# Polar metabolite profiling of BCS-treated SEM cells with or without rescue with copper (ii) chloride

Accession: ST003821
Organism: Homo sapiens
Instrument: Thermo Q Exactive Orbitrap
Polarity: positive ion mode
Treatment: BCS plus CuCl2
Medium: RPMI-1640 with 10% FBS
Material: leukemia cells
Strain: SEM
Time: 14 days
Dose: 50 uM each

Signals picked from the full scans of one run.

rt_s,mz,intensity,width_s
792,152.057,1.5e5,59
794,621.439,1.5e5,46
797,243.158,7.3e4,21
798,618.194,1.2e5,14
801,279.011,4.5e5,11
801,257.029,1.1e5,9
805,621.063,7.0e4,14
808,618.319,8.3e4,40
812,621.690,9.0e4,58
815,988.464,1.3e5,18
817,988.818,1.2e5,21
817,933.608,6.5e4,11
818,988.701,1.6e5,12
820,988.523,1.7e5,15
820,988.643,1.6e5,11
820,988.759,1.4e5,11
821,933.776,8.0e4,23
821,400.886,7.7e4,44
821,304.899,6.3e4,73
823,933.886,1.0e5,18
823,988.348,7.2e4,23
826,110.071,1.7e5,127
826,988.406,1.1e5,26
827,988.583,2.1e5,21
829,988.875,1.8e5,9
831,164.091,1.3e5,117
831,988.935,8.5e4,27
832,388.021,1.7e5,15
832,827.918,1.2e5,24
834,118.079,7.2e5,127
834,709.786,2.4e5,11
834,380.128,2.2e5,9
834,710.358,1.7e5,21
834,422.035,1.2e5,12
834,216.632,1.0e5,15
834,407.053,9.9e4,12
834,401.048,8.4e4,9
835,555.143,8.6e5,9
835,366.039,6.6e5,14
835,276.071,6.0e5,11
835,367.133,6.0e5,11
835,194.045,5.3e5,9
835,246.181,4.6e5,15
835,286.055,4.5e5,11
835,212.055,3.9e5,11
835,258.060,3.3e5,9
835,250.051,2.1e5,17
835,714.638,2.1e5,20
835,687.105,1.8e5,9
835,468.181,1.5e5,9
835,425.139,1.4e5,9
835,240.050,1.4e5,9
835,382.013,1.2e5,14
835,492.181,1.2e5,8
835,400.052,9.8e4,9
835,660.169,9.3e4,8
835,712.215,9.0e4,29
835,464.003,8.8e4,12
835,618.319,7.5e4,12
835,176.034,7.3e4,9
835,571.118,7.0e4,8
835,426.049,6.3e4,8
837,476.195,4.6e5,11
837,164.085,2.9e5,120
837,385.071,1.6e5,12
838,154.124,5.0e5,18
838,136.100,2.5e5,18
838,90.094,2.1e5,17
838,157.080,2.1e5,127
838,366.213,1.4e5,11
838,828.419,1.0e5,44
838,988.464,8.0e4,8
838,401.986,7.7e4,411
840,714.554,1.7e5,18
840,154.130,1.3e5,18
840,779.695,1.2e5,14
840,84.081,8.5e4,24
843,779.512,1.0e5,33
844,199.091,1.9e5,15
844,177.109,1.5e5,17
846,714.471,1.0e5,21
847,714.721,2.2e5,18
847,714.888,1.3e5,23
847,621.063,6.3e4,12
850,715.055,8.2e4,23
856,714.972,1.2e5,11
858,714.805,1.4e5,35
861,714.721,2.5e5,6
861,779.420,7.3e4,23
862,70.065,1.8e5,9
862,710.502,9.9e4,38
862,125.038,7.1e4,226
862,119.086,6.4e4,341
864,828.085,1.6e5,8
865,621.189,1.3e5,12
865,82.014,6.5e4,79
865,279.179,6.3e4,62
865,156.991,6.3e4,317
867,175.129,2.2e5,23
867,185.118,2.0e5,11
867,175.106,1.3e5,20
867,175.134,9.2e4,18
867,75.075,8.5e4,12
867,175.147,6.8e4,76
867,185.153,6.7e4,23
867,314.146,6.5e4,260
868,158.092,8.7e5,26
868,175.113,6.4e5,20
868,386.205,1.1e5,17
868,828.419,1.1e5,18
868,118.123,8.5e4,36
868,779.786,7.8e4,21
868,198.104,6.4e4,21
870,130.097,7.2e5,24
870,70.065,2.8e5,20
870,185.118,2.6e5,26
870,205.086,1.7e5,485
870,185.135,1.6e5,11
870,709.643,1.0e5,35
870,235.057,8.4e4,18
870,381.219,6.8e4,14
870,176.249,6.6e4,23
870,174.000,6.4e4,24
871,175.127,5.5e5,26
871,184.130,4.7e5,24
871,219.083,3.5e5,18
871,175.125,3.4e5,29
871,116.071,3.2e5,30
871,207.109,3.2e5,21
871,218.186,2.7e5,96
871,253.096,1.9e5,26
871,238.115,1.3e5,18
871,712.358,1.2e5,20
871,179.091,1.0e5,23
871,213.075,8.9e4,18
871,371.211,8.3e4,9
871,175.104,8.2e4,24
873,197.101,8.1e5,21
873,710.073,3.8e5,27
873,175.131,1.3e5,26
873,122.084,1.1e5,21
873,157.108,1.1e5,23
873,237.081,8.3e4,24
873,391.051,8.1e4,20
873,259.075,6.7e4,18
874,138.105,2.5e5,27
874,167.104,2.5e5,24
874,621.314,1.8e5,6
874,75.075,1.3e5,11
874,263.104,7.3e4,29
874,175.097,6.6e4,15
874,73.065,6.2e4,236
876,229.091,1.1e5,23
876,177.119,7.7e4,26
878,621.565,1.6e5,32
878,428.035,8.4e4,23
878,210.100,8.1e4,62
878,621.690,7.2e4,24
878,136.076,6.4e4,455
879,712.502,8.4e4,20
881,75.075,8.9e4,11
882,185.136,1.4e5,15
885,100.087,6.7e5,59
885,711.931,7.3e4,11
885,278.903,7.2e4,247
900,163.071,1.1e5,116
902,189.135,3.4e5,21
907,396.914,9.6e4,220
913,400.886,9.8e4,250
923,710.502,6.7e4,66
923,623.313,6.3e4,11
928,391.959,1.0e5,208
929,146.092,5.4e5,37
929,129.066,1.7e5,40
929,714.723,7.9e4,54
933,828.420,7.6e4,81
933,382.875,7.1e4,247
934,709.643,6.8e4,72
939,712.215,8.5e4,81
939,159.113,7.7e4,489
940,714.555,6.9e4,12
942,621.314,1.6e5,32
942,621.565,1.1e5,14
942,621.690,8.8e4,14
943,712.501,6.5e4,66
945,113.071,2.5e5,75
946,152.047,7.2e5,447
946,202.180,3.1e5,506
946,138.091,2.3e5,506
946,194.085,1.5e5,86
946,200.128,8.2e4,118
946,283.078,8.2e4,84
946,618.068,8.2e4,32
946,365.205,7.0e4,120
946,214.099,6.4e4,93
946,173.136,6.4e4,101
946,367.004,6.2e4,37
948,154.086,7.6e4,154
949,193.159,7.0e4,418
954,714.640,8.0e4,35
955,252.159,8.3e4,118
955,461.206,6.7e4,104
957,112.087,1.6e5,118
957,712.072,8.6e4,24
957,169.134,8.3e4,212
957,714.555,7.3e4,15
957,313.175,6.9e4,119
957,617.943,6.7e4,55
959,172.133,6.0e5,198
959,315.174,5.7e5,104
959,117.070,1.4e5,106
959,198.113,1.0e5,126
959,203.062,8.4e4,95
960,154.044,2.6e5,210
960,311.178,1.0e5,107
960,198.124,8.5e4,95
965,168.138,2.0e5,133
965,170.118,1.1e5,200
965,212.164,8.6e4,187
965,254.175,6.4e4,133
966,193.134,9.5e4,449
969,250.988,7.3e4,92
971,436.340,6.8e4,81
974,250.051,1.5e5,186
974,304.899,7.8e4,248
975,234.149,9.7e4,140
975,252.997,7.0e4,399
977,200.165,7.5e4,113
977,284.196,6.9e4,86
980,206.113,1.4e5,28
980,241.155,1.2e5,133
980,236.124,1.0e5,28
980,172.097,8.9e4,507
980,162.076,6.4e4,135
981,827.919,6.6e4,67
985,155.107,1.6e5,513
985,316.176,1.4e5,107
985,173.117,8.0e4,195
985,710.502,6.4e4,21
986,828.085,9.9e4,40
986,277.179,7.4e4,86
992,276.195,8.8e4,126
995,322.909,9.7e4,250
1000,144.077,8.6e4,41
1000,261.121,7.0e4,167
1001,162.087,1.7e5,45
1017,176.103,3.7e5,31
1017,367.092,7.5e4,92
1020,335.944,7.6e4,144
1021,270.148,2.8e5,79
1021,441.269,6.6e4,79
1023,146.092,2.6e5,43
1023,449.336,8.5e4,95
1032,257.968,1.2e5,126
1034,311.944,1.6e5,164
1035,346.981,8.2e4,164
1038,351.936,2.2e5,144
1040,233.967,1.4e5,137
1046,164.103,3.9e5,60
1046,274.994,1.1e5,160
1049,428.020,1.0e5,402
1051,378.899,1.1e5,160
1058,352.920,1.1e5,131
1060,393.946,6.8e4,123
1061,375.936,1.5e5,167
1061,297.959,1.0e5,114
1061,440.942,6.4e4,42
1063,120.024,9.8e4,108
1068,166.090,6.4e4,32
1071,135.076,1.3e5,31
1072,143.040,4.4e5,140
1074,161.050,2.0e5,106
1074,174.001,1.2e5,111
1075,273.960,9.2e4,88
1077,374.902,3.4e5,66
1077,452.880,1.4e5,143
1078,197.017,1.5e5,123
1078,274.944,1.4e5,88
1080,198.001,2.4e5,151
1082,75.055,6.7e4,200
1085,119.040,1.3e5,95
1088,438.840,1.1e5,45
1089,296.925,2.2e5,34
1089,422.865,7.8e4,37
1089,400.855,7.4e4,17
1091,218.949,1.1e5,20
1091,362.897,1.0e5,11
1098,195.088,7.7e4,240
1098,123.117,6.3e4,456
1100,158.165,5.1e5,39
1100,89.107,1.0e5,70
1100,328.010,7.8e4,7
1101,186.944,2.0e5,43
1101,139.112,1.2e5,281
1101,250.177,1.1e5,15
1101,107.070,9.0e4,243
1103,72.081,1.5e5,49
1103,206.943,1.5e5,10
1106,129.667,2.5e5,13
1106,199.169,2.4e5,472
1106,128.936,2.3e5,22
1106,304.247,2.3e5,198
1106,425.286,1.7e5,9
1106,398.871,1.4e5,7
1106,79.021,1.4e5,223
1106,95.060,1.4e5,52
1106,312.907,1.2e5,9
1106,358.880,1.2e5,34
1106,117.091,1.1e5,509
1107,128.940,3.0e5,22
1107,168.953,2.8e5,22
1107,531.832,2.7e5,23
1107,719.298,2.6e5,19
1107,292.876,2.3e5,20
1107,542.321,2.2e5,22
1107,633.344,2.1e5,19
1107,509.348,1.7e5,23
1107,784.740,1.6e5,7
1107,73.196,1.6e5,6
1107,360.895,1.3e5,22
1107,70.753,1.0e5,18
1109,157.083,4.6e5,22
1109,82.026,3.8e5,25
1109,801.308,3.8e5,15
1109,663.844,3.3e5,15
1109,644.336,3.0e5,19
1109,862.804,3.0e5,20
1109,128.966,2.8e5,23
1109,418.870,2.7e5,26
1109,705.832,2.5e5,23
1109,455.863,2.4e5,23
1109,848.712,2.3e5,13
1109,750.294,2.2e5,13
1109,248.931,2.1e5,16
1109,169.980,2.0e5,19
1109,594.831,1.9e5,20
1109,765.734,1.9e5,18
1109,551.340,1.8e5,20
1109,441.296,1.7e5,28
1109,171.099,1.6e5,13
1109,730.290,1.5e5,20
1109,77.642,1.4e5,7
1109,266.172,1.1e5,21
1110,990.753,8.4e5,19
1110,948.759,8.2e5,19
1110,771.776,7.3e5,19
1110,656.799,7.3e5,20
1110,729.788,7.0e5,18
1110,667.790,5.8e5,13
1110,319.902,5.3e5,22
1110,897.751,5.2e5,20
1110,876.269,4.7e5,12
1110,907.272,4.4e5,13
1110,793.759,4.1e5,12
1110,823.290,3.9e5,18
1110,728.317,3.6e5,18
1110,739.309,3.5e5,19
1110,678.776,3.3e5,15
1110,84.963,3.2e5,12
1110,946.785,3.2e5,18
1110,812.298,3.2e5,15
1110,770.305,3.1e5,19
1110,666.319,3.0e5,18
1110,186.957,2.7e5,19
1110,582.337,2.7e5,16
1110,908.742,2.6e5,23
1110,981.732,2.6e5,12
1110,717.326,2.5e5,20
1110,918.263,2.2e5,19
1110,253.931,2.2e5,20
1110,677.305,2.2e5,22
1110,466.885,2.0e5,22
1110,378.878,2.0e5,37
1110,273.167,1.9e5,28
1110,408.868,1.9e5,15
1110,510.849,1.8e5,20
1110,75.200,1.8e5,13
1110,562.327,1.8e5,18
1110,803.281,1.6e5,15
1110,215.125,1.5e5,25
1110,79.646,1.5e5,9
1110,82.089,1.5e5,13
1110,80.085,1.5e5,13
1110,302.904,1.4e5,23
1110,209.973,1.4e5,26
1110,418.960,1.3e5,12
1110,104.992,1.3e5,22
1110,621.851,1.2e5,19
1110,85.219,1.1e5,16
1110,938.274,9.7e4,15
1112,917.763,8.2e5,16
1112,234.929,7.3e5,19
1112,758.812,6.8e5,16
1112,590.855,6.4e5,18
1112,393.862,6.2e5,19
1112,762.757,4.7e5,9
1112,751.766,3.9e5,15
1112,686.324,3.7e5,16
1112,292.920,3.5e5,20
1112,104.008,3.5e5,23
